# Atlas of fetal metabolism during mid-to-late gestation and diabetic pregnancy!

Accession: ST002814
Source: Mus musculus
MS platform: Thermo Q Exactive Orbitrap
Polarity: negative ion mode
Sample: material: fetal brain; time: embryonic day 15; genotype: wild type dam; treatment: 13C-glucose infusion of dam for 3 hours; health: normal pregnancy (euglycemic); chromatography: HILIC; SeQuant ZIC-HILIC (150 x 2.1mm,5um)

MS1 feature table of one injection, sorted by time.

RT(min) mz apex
6.73 256.112 1.4e5
6.73 260.997 1.3e5
6.73 131.044 1.2e5
6.73 262.995 1.1e5
6.73 220.057 1.1e5
6.73 253.102 1.1e5
6.73 251.095 1.0e5
6.73 209.933 9.0e4
6.73 344.073 8.4e4
6.73 418.110 8.3e4
6.73 252.099 7.9e4
6.73 227.007 7.9e4
6.73 118.062 7.6e4
6.73 372.969 7.4e4
6.73 286.069 7.3e4
6.73 245.006 7.1e4
6.73 132.065 6.0e4
6.73 226.983 5.7e4
6.73 285.044 5.5e4
6.73 299.991 5.5e4
6.73 381.083 5.3e4
6.73 283.112 4.9e4
6.73 262.073 4.9e4
6.73 363.020 4.8e4
6.73 364.983 4.7e4
6.73 176.055 4.5e4
6.73 373.097 4.4e4
6.73 246.019 4.3e4
6.73 390.980 3.8e4
6.73 160.060 3.7e4
6.73 379.014 3.6e4
6.73 269.014 3.4e4
6.73 228.955 3.3e4
6.73 191.066 2.3e4
6.78 170.995 2.1e5
6.78 292.015 1.9e5
6.78 308.114 1.9e5
6.78 381.029 1.8e5
6.78 247.039 1.7e5
6.78 187.090 1.5e5
6.78 178.005 1.4e5
6.78 244.021 1.4e5
6.78 185.011 1.3e5
6.78 192.050 1.3e5
6.78 118.054 1.3e5
6.78 247.049 1.3e5
6.78 118.083 1.2e5
6.78 118.016 1.1e5
6.78 286.911 1.1e5
6.78 195.121 1.0e5
6.78 195.009 1.0e5
6.78 249.056 9.3e4
6.78 118.053 9.1e4
6.78 194.904 8.8e4
6.78 300.000 8.2e4
6.78 245.094 6.9e4
6.78 371.134 6.9e4
6.78 288.908 6.9e4
6.78 318.011 6.5e4
6.78 311.107 6.4e4
6.78 248.043 6.2e4
6.78 184.080 5.6e4
6.78 216.049 4.8e4
6.78 250.049 4.7e4
6.78 318.062 4.5e4
6.78 118.067 4.5e4
6.78 293.996 4.0e4
6.78 88.002 3.9e4
6.78 182.898 3.9e4
6.78 211.930 3.9e4
6.78 313.002 3.4e4
6.78 202.082 3.0e4
6.78 134.863 2.9e4
6.78 247.003 2.7e4
6.78 208.045 2.3e4
6.78 94.969 2.3e4
6.84 195.081 2.4e5
6.84 72.007 2.2e5
6.84 74.023 2.0e5
6.84 377.000 1.9e5
6.84 146.044 1.7e5
6.84 395.010 1.4e5
6.84 384.118 1.3e5
6.84 276.094 1.2e5
6.84 256.048 1.1e5
6.84 369.014 1.1e5
6.84 377.128 9.9e4
6.84 328.123 9.6e4
6.84 391.134 9.3e4
6.84 321.095 8.9e4
6.84 274.176 8.4e4
6.84 405.086 8.2e4
6.84 405.123 7.9e4
6.84 158.042 7.8e4
6.84 201.069 7.5e4
6.84 195.017 6.4e4
6.84 114.029 6.1e4
6.84 321.000 5.9e4
6.84 119.046 5.8e4
6.84 344.108 5.3e4
6.84 270.027 4.9e4
6.84 319.002 4.2e4
6.84 174.007 3.8e4
6.84 222.023 3.7e4
6.84 355.103 3.1e4
6.84 226.953 2.7e4
6.84 382.061 2.6e4
6.84 112.010 2.3e4
6.89 118.035 2.4e5
6.89 443.119 2.0e5
6.89 298.113 1.7e5
6.89 221.051 1.6e5
6.89 401.055 1.5e5
6.89 309.092 1.4e5
6.89 431.102 1.2e5
6.89 264.107 1.2e5
6.89 177.039 1.1e5
6.89 198.060 9.4e4
6.89 398.097 8.5e4
6.89 449.112 7.5e4
6.89 300.119 7.0e4
6.89 366.119 7.0e4
6.89 209.065 6.8e4
6.89 386.092 6.8e4
6.89 376.003 6.5e4
6.89 395.061 5.7e4
6.89 223.048 5.3e4
6.89 302.071 5.2e4
6.89 134.044 4.9e4
6.89 118.055 4.9e4
6.89 270.128 4.8e4
6.89 265.111 4.5e4
6.89 229.081 4.4e4
6.89 413.109 4.3e4
6.89 339.072 3.8e4
6.89 221.065 3.6e4
6.89 184.933 3.4e4
6.89 369.083 3.3e4
6.89 187.071 3.0e4
6.94 297.971 2.0e5
6.94 306.085 2.0e5
6.94 381.070 1.9e5
6.94 521.030 1.8e5
6.94 314.017 1.8e5
6.94 231.097 1.3e5
6.94 149.044 1.0e5
6.94 182.971 9.5e4
6.94 369.066 8.3e4
6.94 195.087 6.1e4
6.94 375.113 5.1e4
6.94 235.020 4.3e4
6.94 442.121 4.3e4
6.99 320.064 2.2e5
6.99 190.030 1.5e5
6.99 116.927 1.3e5
6.99 383.098 1.0e5
6.99 334.080 9.0e4
7.09 999.104 1.9e5
7.09 125.985 1.2e5
7.09 460.107 4.7e4
7.09 91.242 4.5e4
7.14 334.043 1.3e5
7.14 226.047 1.2e5
7.14 756.150 1.2e5
7.14 249.038 1.2e5
7.14 248.965 9.6e4
7.14 128.006 8.5e4
7.14 254.033 8.0e4
7.14 272.998 7.7e4
7.14 126.039 7.5e4
7.14 88.046 7.4e4
7.14 242.078 6.8e4
7.14 881.161 4.2e4
7.19 315.049 2.1e5
7.19 880.145 1.9e5
7.19 106.979 1.3e5
7.19 299.100 9.3e4
7.19 294.027 9.0e4
7.19 253.012 8.9e4
7.19 88.028 8.4e4
7.19 302.099 5.7e4
7.24 632.114 2.1e5
7.24 112.986 2.0e5
7.24 167.996 1.7e5
7.24 369.092 1.5e5
7.24 278.997 1.3e5
7.24 207.988 1.2e5
7.24 125.987 1.1e5
7.24 423.093 1.1e5
7.24 81.951 9.7e4
7.24 125.964 9.5e4
7.24 149.985 8.7e4
7.24 249.074 8.5e4
7.24 300.095 6.9e4
7.24 757.129 6.6e4
7.29 130.076 2.2e5
7.29 761.186 2.0e5
7.29 277.057 2.0e5
7.29 88.060 1.3e5
7.29 550.065 1.3e5
